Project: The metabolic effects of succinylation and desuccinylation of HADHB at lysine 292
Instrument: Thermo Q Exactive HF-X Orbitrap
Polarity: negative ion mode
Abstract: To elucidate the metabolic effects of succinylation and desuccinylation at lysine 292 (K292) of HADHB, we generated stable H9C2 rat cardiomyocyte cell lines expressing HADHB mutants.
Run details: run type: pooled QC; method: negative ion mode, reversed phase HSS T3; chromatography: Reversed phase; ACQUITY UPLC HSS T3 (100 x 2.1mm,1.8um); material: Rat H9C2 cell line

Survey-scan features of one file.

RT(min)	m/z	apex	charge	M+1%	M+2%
4.01	411.006	2.7e6	1	25	44
4.01	435.050	1.4e6	-	-	-
4.01	88.261	1.1e6	-	-	-
4.01	335.108	8.0e5	-	-	-
4.01	457.032	6.2e5	-	-	-
4.01	137.059	4.5e5	-	-	-
4.01	236.971	4.4e5	-	-	-
4.01	153.091	4.4e5	-	-	-
4.02	313.094	3.5e6	-	-	-
4.02	269.249	1.1e6	-	-	-
4.02	303.138	9.3e5	-	-	-
4.02	87.011	4.3e5	-	-	-
4.04	297.135	4.9e6	1	18	-
4.04	357.154	2.7e6	1	19	-
4.04	185.081	2.4e6	-	-	-
4.04	333.111	1.9e6	-	-	-
4.04	155.001	1.7e6	-	-	-
4.04	99.044	1.3e6	-	-	-
4.04	602.201	8.7e5	-	-	-
4.04	139.039	7.3e5	-	-	-
4.04	213.186	6.5e5	-	-	-
4.04	201.025	5.2e5	-	-	-
4.05	189.112	1.5e6	-	-	-
4.05	197.118	7.5e5	-	-	-
4.05	155.107	5.7e5	-	-	-
4.05	180.066	4.8e5	-	-	-
4.06	880.874	5.1e6	2	77	-
4.06	297.000	1.6e6	-	-	-
4.06	315.174	8.9e5	-	-	-
4.06	227.128	5.7e5	-	-	-
4.06	160.040	5.2e5	-	-	-
4.06	287.150	4.4e5	-	-	-
4.07	891.863	7.9e5	-	-	-
4.07	115.003	5.8e5	-	-	-
4.07	134.893	4.7e5	-	-	-
4.07	209.047	4.4e5	-	-	-
4.09	316.962	1.3e6	-	-	-
4.09	249.987	1.2e6	-	-	-
4.09	219.022	9.7e5	-	-	-
4.09	147.044	7.7e5	-	-	-
4.10	317.002	6.1e6	1	15	-
4.10	266.989	6.0e6	1	12	-
4.10	292.960	4.7e6	1	15	47
4.10	233.991	3.8e6	-	-	-
4.10	314.966	3.6e6	-	-	-
4.10	300.971	3.5e6	-	-	-
4.10	558.986	3.0e6	-	-	-
4.10	248.980	3.0e6	-	-	-
4.10	354.958	2.7e6	-	-	-
4.10	90.034	2.4e6	-	-	-
4.10	83.024	2.2e6	-	-	-
4.10	492.987	2.0e6	-	-	-
4.10	360.991	1.6e6	-	-	-
4.10	382.976	1.5e6	-	-	-
4.10	580.966	1.4e6	-	-	-
4.10	336.949	1.3e6	-	-	-
4.10	250.995	1.2e6	-	-	-
4.10	109.039	1.1e6	-	-	-
4.10	172.142	9.0e5	-	-	-
4.10	191.055	6.1e5	-	-	-
4.11	376.965	6.0e6	1	13	-
4.11	398.947	1.0e6	-	-	-
4.11	256.982	7.5e5	-	-	-
4.13	169.086	5.1e6	-	-	-
4.13	203.014	3.4e6	-	-	-
4.13	239.059	3.3e6	-	-	-
4.13	167.019	1.8e6	-	-	-
4.13	242.040	1.5e6	-	-	-
4.13	94.980	7.7e5	-	-	-
4.13	238.992	6.3e5	-	-	-
4.14	240.042	5.6e6	-	-	-
4.14	150.008	2.1e6	-	-	-
4.14	353.115	1.9e6	-	-	-
4.14	172.105	1.6e6	-	-	-
4.15	384.049	3.4e6	-	-	-
4.15	285.075	1.6e6	-	-	-
4.15	223.074	1.5e6	-	-	-
4.16	298.148	2.2e6	-	-	-
4.19	144.044	5.1e6	-	-	-
4.19	82.070	3.8e6	-	-	-
4.19	239.077	3.3e6	-	-	-
4.19	357.113	2.5e6	-	-	-
4.19	179.070	2.1e6	-	-	-
4.19	291.084	1.7e6	-	-	-
4.19	142.050	1.4e6	-	-	-
4.20	274.104	3.6e6	-	-	-
4.20	126.431	3.3e6	-	-	-
4.20	125.690	3.3e6	-	-	-
4.20	224.037	2.7e6	-	-	-
4.20	486.137	2.5e6	-	-	-
4.21	246.019	6.0e6	-	-	-
4.21	186.016	4.9e6	-	-	-
4.21	238.074	3.1e6	-	-	-
4.21	124.047	3.0e6	-	-	-
4.21	178.987	2.0e6	-	-	-
4.21	207.057	1.8e6	-	-	-
4.21	414.130	1.6e6	-	-	-
4.21	96.965	1.5e6	-	-	-
4.21	167.070	1.2e6	-	-	-
4.22	227.201	1.8e6	-	-	-
